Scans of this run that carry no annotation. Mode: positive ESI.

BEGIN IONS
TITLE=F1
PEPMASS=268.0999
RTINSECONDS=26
136.052 999
119.026 191
137.038 105
137.052 74
152.047 61
94.025 53
109.043 48
162.061 45
223.085 35
135.020 33
END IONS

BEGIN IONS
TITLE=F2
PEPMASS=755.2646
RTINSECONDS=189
755.260 999
223.085 130
586.852 124
134.992 123
566.759 119
444.861 116
741.219 107
434.015 101
418.164 100
366.967 96
361.156 94
281.085 92
377.197 92
423.183 92
443.031 91
269.195 89
393.992 89
483.129 89
552.665 87
327.050 85
608.658 84
678.786 82
367.028 80
310.127 76
456.096 76
723.120 76
411.206 75
536.766 75
END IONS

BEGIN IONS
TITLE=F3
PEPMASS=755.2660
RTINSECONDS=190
755.267 999
233.069 115
307.148 109
612.219 98
177.055 97
380.831 94
513.202 94
194.065 92
350.086 91
394.912 91
532.079 89
150.048 88
337.102 86
587.951 80
327.133 77
230.038 73
456.202 73
255.112 70
464.905 68
516.856 68
279.082 65
364.868 64
424.849 64
670.278 64
217.045 62
434.997 62
538.052 62
524.190 61
END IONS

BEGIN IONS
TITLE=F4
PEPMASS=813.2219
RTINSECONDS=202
755.265 999
756.271 419
741.220 251
193.078 116
609.669 116
379.118 115
742.214 113
749.265 111
345.870 109
328.187 107
342.161 106
747.240 104
428.989 102
265.253 100
468.116 100
446.154 97
281.091 88
481.867 88
788.190 88
745.267 86
238.113 84
452.089 84
531.836 84
615.016 84
204.061 82
686.712 82
714.279 82
592.306 81
END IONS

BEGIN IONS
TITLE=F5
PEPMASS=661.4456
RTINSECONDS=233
661.444 999
361.247 469
644.454 329
212.168 288
350.133 283
389.246 277
643.431 272
276.153 269
362.247 269
601.411 259
114.081 253
199.174 248
422.031 248
373.192 215
391.203 197
453.049 197
100.064 186
141.107 178
412.739 175
603.163 175
181.078 170
602.414 170
152.130 164
620.237 162
98.068 159
287.062 159
390.243 159
403.167 159
END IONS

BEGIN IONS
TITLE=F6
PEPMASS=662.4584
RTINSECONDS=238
662.456 999
660.442 637
642.432 573
361.246 448
600.409 341
389.242 251
212.170 222
643.437 214
114.079 189
337.103 157
257.189 143
363.251 140
502.319 125
142.943 109
99.081 101
390.247 100
362.253 97
644.446 84
196.875 71
214.188 67
334.225 66
601.418 65
398.193 63
142.090 62
163.070 59
383.158 59
588.336 59
630.348 59
END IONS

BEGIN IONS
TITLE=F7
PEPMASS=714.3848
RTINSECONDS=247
714.383 999
464.442 77
85.918 75
387.810 71
351.196 70
370.172 65
369.102 64
565.577 64
217.078 63
99.033 61
388.182 61
423.163 60
381.176 59
329.142 57
526.399 57
584.298 57
319.146 56
169.129 54
249.093 54
296.067 54
337.097 53
357.121 52
371.156 52
584.111 52
389.193 51
203.042 50
367.199 50
686.415 50
END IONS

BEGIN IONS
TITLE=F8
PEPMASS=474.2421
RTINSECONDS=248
185.090 999
430.252 580
186.094 305
431.257 255
117.058 183
412.233 183
125.007 179
353.163 179
371.183 172
348.148 142
413.149 139
151.024 137
247.179 137
223.109 135
171.097 133
187.091 133
263.118 131
103.042 129
242.031 126
95.048 124
143.079 122
213.052 122
129.036 120
111.029 118
196.014 118
369.158 118
177.037 116
193.042 113
END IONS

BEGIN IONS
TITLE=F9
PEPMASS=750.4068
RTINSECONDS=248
347.231 999
375.221 771
376.186 555
376.233 360
316.163 312
82.053 300
358.170 275
114.079 269
381.186 257
750.410 246
173.049 241
287.133 230
297.094 196
347.296 187
359.179 178
348.227 175
271.143 173
672.369 171
187.102 159
358.238 157
365.134 155
318.171 152
276.157 150
583.270 148
99.037 146
162.953 143
254.116 141
343.151 141
END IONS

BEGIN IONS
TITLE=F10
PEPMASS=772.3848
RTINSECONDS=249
714.385 999
772.391 605
715.392 344
765.151 190
222.177 180
627.417 165
694.255 162
261.112 153
136.035 150
294.239 150
297.155 148
365.669 148
506.219 145
412.986 140
440.979 140
610.823 140
736.361 140
463.192 138
458.230 135
544.963 135
389.197 133
394.162 133
455.228 133
642.428 133
258.923 130
270.204 130
305.165 130
383.154 130
END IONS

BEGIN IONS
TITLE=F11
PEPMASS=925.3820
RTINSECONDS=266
922.009 999
867.423 594
923.015 410
868.429 337
925.379 156
890.398 115
889.396 112
923.238 92
883.394 90
248.916 88
916.582 84
83.036 82
252.132 79
871.436 75
695.915 73
921.644 73
923.522 72
169.123 69
674.003 69
870.447 68
710.288 67
868.542 67
914.459 67
422.218 65
574.193 64
922.143 63
539.149 62
835.764 62
END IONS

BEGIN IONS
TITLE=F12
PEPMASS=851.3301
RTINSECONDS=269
851.332 999
120.069 86
811.421 82
783.441 79
273.198 66
187.070 64
177.094 56
830.419 56
458.179 55
808.009 55
385.250 51
481.295 50
709.008 49
495.223 48
793.407 48
808.985 47
530.970 47
498.316 46
265.120 45
301.834 45
630.345 45
642.337 45
350.259 44
368.156 44
160.073 42
311.087 42
337.226 42
643.769 42
END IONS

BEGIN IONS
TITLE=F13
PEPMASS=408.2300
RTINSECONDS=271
303.150 999
186.098 990
218.043 401
244.166 321
275.113 286
218.146 259
304.150 239
127.021 235
245.159 219
319.148 215
276.140 188
203.144 177
215.096 173
271.174 171
168.078 168
152.054 160
105.059 157
191.168 157
114.089 155
189.049 155
189.107 153
237.025 151
144.058 148
145.071 148
155.032 148
179.135 148
138.009 146
145.963 146
END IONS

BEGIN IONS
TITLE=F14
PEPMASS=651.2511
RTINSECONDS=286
651.253 999
337.102 119
201.996 114
174.006 81
548.215 76
338.111 73
343.722 72
329.224 67
623.261 67
607.275 63
330.218 63
152.044 61
170.025 54
427.229 53
177.053 52
592.277 52
228.227 51
96.072 50
300.237 50
278.289 50
316.124 50
77.027 49
379.164 49
600.735 49
174.026 48
178.083 48
277.025 48
308.229 48
END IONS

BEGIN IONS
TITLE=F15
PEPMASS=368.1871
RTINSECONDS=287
368.188 999
150.083 490
164.098 464
151.088 264
178.114 188
206.152 180
244.058 174
272.191 140
286.215 127
117.060 112
197.111 104
258.072 98
192.135 97
136.065 90
165.099 90
137.074 89
179.077 81
218.139 80
173.052 79
121.052 76
231.055 75
185.126 73
250.119 71
142.988 70
162.083 69
183.084 67
111.142 66
93.058 65
END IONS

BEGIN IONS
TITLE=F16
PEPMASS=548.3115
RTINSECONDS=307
277.150 999
379.166 450
380.171 212
492.253 199
378.200 177
493.254 171
114.083 138
84.067 137
257.186 122
263.141 115
278.159 100
227.168 95
207.105 94
188.149 93
374.188 92
377.155 88
311.206 85
428.232 85
474.258 82
346.237 80
57.998 76
151.102 76
215.137 76
330.180 76
502.309 76
137.096 73
195.011 73
373.104 73
END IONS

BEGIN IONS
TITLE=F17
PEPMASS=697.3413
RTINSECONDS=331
697.339 999
345.164 284
377.232 270
333.197 259
536.298 184
535.234 150
255.134 148
375.208 148
107.037 141
279.235 135
373.200 135
381.195 135
484.939 135
114.081 133
179.096 133
361.194 133
391.249 133
195.064 128
401.228 128
315.152 126
385.143 126
337.095 124
521.976 124
153.044 122
176.136 122
535.283 122
323.127 120
355.190 120
END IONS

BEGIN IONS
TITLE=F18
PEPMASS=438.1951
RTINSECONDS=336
438.192 999
255.197 400
221.041 394
232.090 379
349.176 368
285.121 357
217.133 352
365.213 347
296.073 331
121.091 321
104.057 315
104.002 305
126.014 305
274.989 305
303.116 305
436.274 305
247.057 300
185.047 295
214.054 295
181.056 289
186.147 289
239.055 289
271.077 289
293.101 289
91.040 284
363.199 284
315.142 279
331.678 279
END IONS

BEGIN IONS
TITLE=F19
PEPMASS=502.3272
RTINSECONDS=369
443.253 999
444.257 270
104.095 215
502.326 156
146.973 111
445.265 76
86.083 75
105.100 42
242.282 39
140.059 36
END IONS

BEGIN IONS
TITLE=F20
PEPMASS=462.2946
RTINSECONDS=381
419.252 999
401.240 404
420.252 328
339.283 320
462.294 290
402.249 177
120.953 158
156.136 151
96.109 128
165.104 126
181.091 122
145.992 120
191.012 120
277.139 120
100.071 118
133.091 116
221.050 116
117.058 112
120.975 112
176.094 112
158.002 111
338.224 111
183.025 107
235.080 103
246.177 101
331.071 101
373.158 101
391.180 101
END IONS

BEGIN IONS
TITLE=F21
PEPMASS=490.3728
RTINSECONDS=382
490.374 999
181.063 822
194.075 642
104.095 479
132.092 422
137.076 397
248.122 248
150.048 196
232.113 193
347.222 191
140.940 188
133.059 180
246.152 180
250.138 180
289.133 177
281.238 174
136.069 169
282.179 169
133.176 163
164.059 163
208.106 163
201.084 161
220.205 158
237.120 158
176.144 155
182.066 155
212.104 155
184.064 152
END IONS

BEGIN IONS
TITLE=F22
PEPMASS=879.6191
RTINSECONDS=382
440.312 999
397.270 288
422.300 222
398.266 173
441.311 161
484.279 157
141.154 112
518.358 112
462.283 110
412.299 107
430.939 97
564.329 97
251.133 95
299.289 95
321.202 95
558.696 95
317.306 93
512.243 93
217.107 91
499.271 91
582.239 91
442.318 90
173.005 86
345.205 86
521.494 86
777.085 85
457.231 83
561.325 83
END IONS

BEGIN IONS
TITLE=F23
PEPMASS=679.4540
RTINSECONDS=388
387.249 999
388.253 203
315.189 115
389.232 51
385.232 43
389.255 43
317.207 34
END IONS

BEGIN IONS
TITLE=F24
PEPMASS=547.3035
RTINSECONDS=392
285.142 999
286.147 215
287.156 116
301.209 116
271.118 107
134.898 90
232.169 88
271.171 80
202.041 70
205.092 69
261.073 69
285.998 69
275.153 67
303.213 66
104.102 64
279.132 64
147.068 63
182.093 62
195.077 62
247.141 62
229.086 61
231.116 60
242.089 60
181.117 57
257.138 57
155.074 56
195.158 56
205.121 55
END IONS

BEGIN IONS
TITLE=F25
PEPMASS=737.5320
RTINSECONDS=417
371.254 999
389.265 619
372.257 246
390.268 136
373.260 42
391.271 35
349.268 32
END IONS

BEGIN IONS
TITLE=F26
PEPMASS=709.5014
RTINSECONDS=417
371.254 999
372.255 615
343.222 542
389.265 495
349.268 307
347.210 270
399.257 221
387.279 217
361.226 210
707.504 199
405.234 197
707.414 178
207.133 167
151.102 161
293.219 159
95.034 148
207.062 148
286.220 146
344.225 146
390.270 144
361.265 141
81.018 139
341.152 139
343.174 139
398.404 139
189.044 137
479.322 133
266.225 131
END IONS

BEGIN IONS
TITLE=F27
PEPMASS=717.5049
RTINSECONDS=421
369.238 999
370.242 307
371.251 166
END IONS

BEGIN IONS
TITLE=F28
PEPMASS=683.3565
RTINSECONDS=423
337.101 999
338.106 320
369.239 158
391.223 148
333.138 147
337.226 109
349.164 98
184.067 97
337.177 96
339.110 94
370.251 86
394.235 85
399.237 80
208.101 78
215.058 76
371.255 75
266.199 72
217.118 71
327.202 69
566.138 69
66.070 67
369.109 66
182.031 65
107.074 64
138.969 64
281.851 64
293.210 64
429.240 63
END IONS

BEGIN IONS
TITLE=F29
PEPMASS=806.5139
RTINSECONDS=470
355.182 999
414.256 755
349.271 741
458.245 739
459.247 435
337.176 253
350.279 250
356.188 226
415.268 218
357.186 209
399.171 160
447.284 155
382.170 145
140.061 136
383.169 135
351.284 107
428.244 105
509.323 104
385.282 102
437.704 101
138.894 99
577.347 99
185.072 95
367.149 95
424.665 95
440.687 95
762.522 95
165.017 90
END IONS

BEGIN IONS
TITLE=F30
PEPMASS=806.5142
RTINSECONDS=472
355.183 999
349.271 718
414.260 559
458.244 391
356.180 313
415.256 270
350.276 246
371.172 206
381.160 203
459.255 177
425.179 133
339.169 113
357.188 113
183.111 111
729.130 111
254.823 103
292.911 103
372.179 103
365.099 100
369.213 100
136.110 98
266.868 98
460.254 98
319.221 97
332.849 97
196.868 93
404.290 93
631.457 93
END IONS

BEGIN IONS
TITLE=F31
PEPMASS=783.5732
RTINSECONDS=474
403.281 999
404.282 361
385.265 253
453.234 79
375.224 77
401.269 66
199.104 59
147.068 58
386.270 58
270.174 56
376.216 53
110.097 52
403.155 52
353.232 51
600.378 51
639.413 51
723.274 51
184.089 51
311.192 51
363.297 51
573.627 49
215.131 48
224.015 48
354.964 48
404.354 48
150.004 47
728.512 47
141.060 46
END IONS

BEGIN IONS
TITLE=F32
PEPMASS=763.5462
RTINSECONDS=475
403.281 999
383.253 858
404.286 244
384.254 210
385.267 201
184.068 142
362.827 130
389.848 130
548.596 127
492.653 126
384.329 115
440.077 110
390.705 109
125.085 104
133.087 103
237.077 98
375.222 98
490.652 98
224.944 94
386.302 94
495.294 94
313.211 86
186.079 85
365.775 85
583.428 85
725.874 83
364.818 82
398.844 82
END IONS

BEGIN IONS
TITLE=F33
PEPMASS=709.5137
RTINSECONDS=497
377.241 999
378.328 158
393.233 149
378.240 147
422.271 133
337.097 131
277.136 127
361.163 125
466.432 125
707.193 125
497.366 123
365.186 113
707.569 113
535.160 111
321.245 110
190.051 104
177.151 102
441.095 102
652.092 102
232.147 100
243.127 98
148.126 96
339.108 96
431.170 96
256.211 94
413.935 92
495.338 90
198.858 88
END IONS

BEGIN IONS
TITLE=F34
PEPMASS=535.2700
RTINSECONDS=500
535.272 999
507.279 151
461.224 77
520.254 73
435.256 70
506.229 63
507.235 62
462.241 58
448.223 55
515.237 54
447.214 50
190.073 49
463.282 49
518.303 48
152.047 46
195.141 46
363.191 44
473.279 44
436.251 43
325.165 41
294.134 40
302.131 40
140.058 39
533.304 39
135.073 38
220.120 38
284.092 38
393.238 38
END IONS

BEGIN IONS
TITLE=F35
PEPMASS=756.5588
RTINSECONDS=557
756.557 999
455.243 246
543.667 181
291.073 175
490.651 172
374.743 166
117.077 161
184.065 157
173.102 152
256.087 152
430.710 139
337.102 137
432.697 134
495.473 134
107.039 132
236.239 132
403.112 130
247.958 128
371.256 128
271.087 125
80.936 123
151.004 123
221.091 123
434.700 123
486.656 123
96.906 121
109.089 121
254.819 121
END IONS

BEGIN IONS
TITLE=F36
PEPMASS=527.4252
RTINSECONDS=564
527.427 999
525.285 174
140.994 166
209.135 149
442.295 149
151.070 136
168.008 136
212.808 136
245.130 127
485.359 127
345.002 125
152.005 118
482.478 118
115.045 116
138.059 116
491.069 116
162.991 112
179.134 112
223.120 112
329.200 112
337.108 112
117.075 110
138.898 108
180.121 108
198.852 103
151.007 99
135.115 95
231.060 95
END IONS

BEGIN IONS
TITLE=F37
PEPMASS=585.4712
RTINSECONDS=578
585.470 999
104.000 117
107.076 91
295.140 91
210.924 90
153.085 84
215.117 81
282.276 78
198.908 77
303.172 77
135.025 74
459.336 74
200.850 73
242.124 73
350.187 73
522.352 73
295.086 71
348.200 71
89.042 70
309.133 70
80.934 68
519.250 67
529.478 67
184.877 66
338.110 66
214.846 64
233.066 64
406.968 64
END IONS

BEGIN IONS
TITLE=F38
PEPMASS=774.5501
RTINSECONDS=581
774.548 999
434.679 309
123.108 244
550.601 244
80.934 234
198.859 231
666.537 231
276.025 228
422.182 225
364.880 212
512.611 209
418.393 203
372.260 200
117.078 197
316.775 194
411.255 194
264.849 184
302.788 184
372.737 184
432.943 184
608.555 184
151.100 175
281.302 175
202.118 169
256.817 169
291.267 165
393.295 165
487.219 165
END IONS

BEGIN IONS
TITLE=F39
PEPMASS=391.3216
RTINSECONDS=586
134.085 999
322.252 450
313.198 238
127.137 188
149.015 188
246.221 186
209.003 178
116.043 175
123.066 170
223.082 165
124.031 162
249.158 157
256.119 157
335.163 157
168.027 154
323.243 146
306.845 144
389.186 141
184.869 139
185.882 136
389.238 133
245.124 128
199.107 120
275.161 120
355.797 120
145.055 118
151.063 118
148.102 115
END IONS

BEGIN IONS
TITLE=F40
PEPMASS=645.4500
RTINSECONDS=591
297.180 999
371.253 606
643.509 275
372.262 258
349.268 191
643.421 140
397.952 135
570.584 131
352.900 121
168.032 119
478.139 117
348.166 115
429.084 115
463.201 112
244.841 106
280.981 104
297.275 104
475.326 104
298.176 102
299.177 102
350.273 102
135.106 100
190.013 100
373.260 98
384.911 98
645.452 98
140.892 96
217.037 96
END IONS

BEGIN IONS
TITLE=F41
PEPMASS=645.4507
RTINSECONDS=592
297.177 999
371.255 562
643.512 430
350.271 176
258.811 147
372.255 135
469.329 125
557.380 120
198.857 119
206.113 112
335.149 102
93.056 99
373.165 99
298.181 97
407.341 94
175.140 92
313.275 92
475.158 92
645.457 92
162.056 91
95.075 89
198.068 89
210.045 89
233.127 89
643.619 89
165.104 87
206.893 87
322.004 87
END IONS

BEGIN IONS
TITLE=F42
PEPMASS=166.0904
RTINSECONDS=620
124.077 999
83.046 305
95.048 145
125.065 143
125.085 135
109.061 133
82.040 131
107.048 131
105.035 129
122.058 127
81.032 115
125.842 86
123.081 72
86.916 65
125.107 47
125.978 47
END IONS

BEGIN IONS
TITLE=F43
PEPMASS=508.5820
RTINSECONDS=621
508.581 999
85.091 168
399.814 161
123.037 157
280.815 157
242.278 148
449.401 143
191.020 141
397.175 141
254.116 136
133.016 134
271.306 134
358.148 134
445.231 134
467.369 132
469.376 129
109.096 127
216.914 125
254.230 123
506.319 120
408.783 118
80.947 114
199.124 114
208.877 114
337.099 114
167.031 111
284.334 111
99.033 109
END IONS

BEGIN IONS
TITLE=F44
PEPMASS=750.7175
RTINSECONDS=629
430.700 999
432.692 502
488.658 452
428.695 355
370.734 330
427.735 321
434.690 319
429.731 300
485.702 279
371.775 258
374.734 251
376.734 228
483.697 205
539.660 192
424.792 182
330.077 173
254.818 169
480.739 167
487.707 167
256.819 165
484.743 152
256.858 144
283.255 144
431.741 144
297.101 141
363.283 141
303.841 139
193.111 133
END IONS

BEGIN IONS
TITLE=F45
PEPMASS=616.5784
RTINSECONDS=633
616.582 999
168.029 505
559.494 500
558.487 427
232.066 364
233.066 364
198.849 338
151.016 317
319.057 317
372.183 317
283.292 312
310.319 312
233.015 292
357.068 286
428.697 281
196.861 276
209.072 276
416.118 276
124.075 271
157.113 271
149.124 265
497.850 265
350.272 260
295.082 255
254.819 250
315.195 250
614.454 250
433.087 245
END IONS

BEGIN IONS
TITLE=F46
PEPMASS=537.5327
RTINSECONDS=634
262.247 999
263.253 406
280.261 298
256.260 201
282.276 195
250.245 169
264.258 130
333.161 130
283.283 125
484.046 124
107.077 119
192.101 110
197.068 110
274.267 107
162.040 105
97.088 103
234.900 103
281.304 102
357.159 98
321.191 97
386.206 93
138.896 91
121.091 90
175.137 90
281.268 90
519.494 90
122.086 88
286.836 88
END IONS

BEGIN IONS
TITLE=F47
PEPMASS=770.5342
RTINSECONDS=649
374.733 999
254.820 654
372.736 604
430.700 526
548.608 501
550.611 489
428.695 444
436.689 419
258.814 415
196.853 382
546.617 366
606.566 366
450.666 358
544.604 354
256.817 341
488.656 333
397.781 329
552.607 317
347.258 312
125.083 300
434.680 284
85.014 271
314.775 271
312.780 267
486.654 259
167.092 255
310.743 255
482.561 255
END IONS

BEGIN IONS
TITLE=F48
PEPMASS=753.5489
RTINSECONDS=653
753.550 999
432.693 350
488.659 319
430.696 291
490.654 237
434.693 178
428.699 177
254.817 169
486.658 161
80.932 132
374.735 124
485.697 122
427.732 107
383.283 104
258.818 94
312.779 94
314.780 93
378.743 91
239.250 87
231.077 85
538.694 83
443.931 79
127.032 78
97.020 77
173.019 77
541.660 77
544.617 77
208.128 76
END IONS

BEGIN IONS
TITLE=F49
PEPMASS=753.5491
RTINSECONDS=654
753.549 999
488.653 294
432.694 261
430.694 182
256.813 152
240.235 106
434.693 105
490.658 103
485.705 91
486.661 87
254.821 77
239.234 67
428.696 66
372.742 63
402.289 63
198.856 58
374.735 55
376.733 54
196.863 52
751.477 50
511.555 50
332.827 49
387.199 46
241.260 45
695.654 45
483.706 45
147.044 44
429.740 44
END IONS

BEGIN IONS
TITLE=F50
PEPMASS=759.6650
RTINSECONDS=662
490.652 999
548.605 708
432.691 638
254.817 500
546.616 386
544.615 340
488.654 320
434.686 284
430.693 275
258.812 262
256.811 259
374.738 246
550.608 230
436.694 223
428.701 212
372.733 192
602.566 187
376.729 183
362.825 176
458.871 162
383.145 156
311.872 151
155.109 147
209.083 147
365.771 142
140.892 138
167.030 138
312.783 138
END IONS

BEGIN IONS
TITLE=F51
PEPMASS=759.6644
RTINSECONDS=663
490.650 999
488.655 892
548.613 844
430.694 755
434.692 710
546.614 593
432.697 568
256.816 479
372.730 438
198.857 351
438.696 341
486.656 327
544.615 327
374.733 307
254.821 258
550.606 255
428.698 241
360.838 238
370.739 238
492.709 234
699.475 227
200.850 217
242.052 207
157.076 200
437.745 200
497.331 200
525.350 200
196.857 196
END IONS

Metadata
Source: Porites
Mass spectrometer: maXis
Study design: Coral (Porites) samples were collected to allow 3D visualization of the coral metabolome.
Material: coral tissue
Data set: 3D Coral Metabolomics
Repository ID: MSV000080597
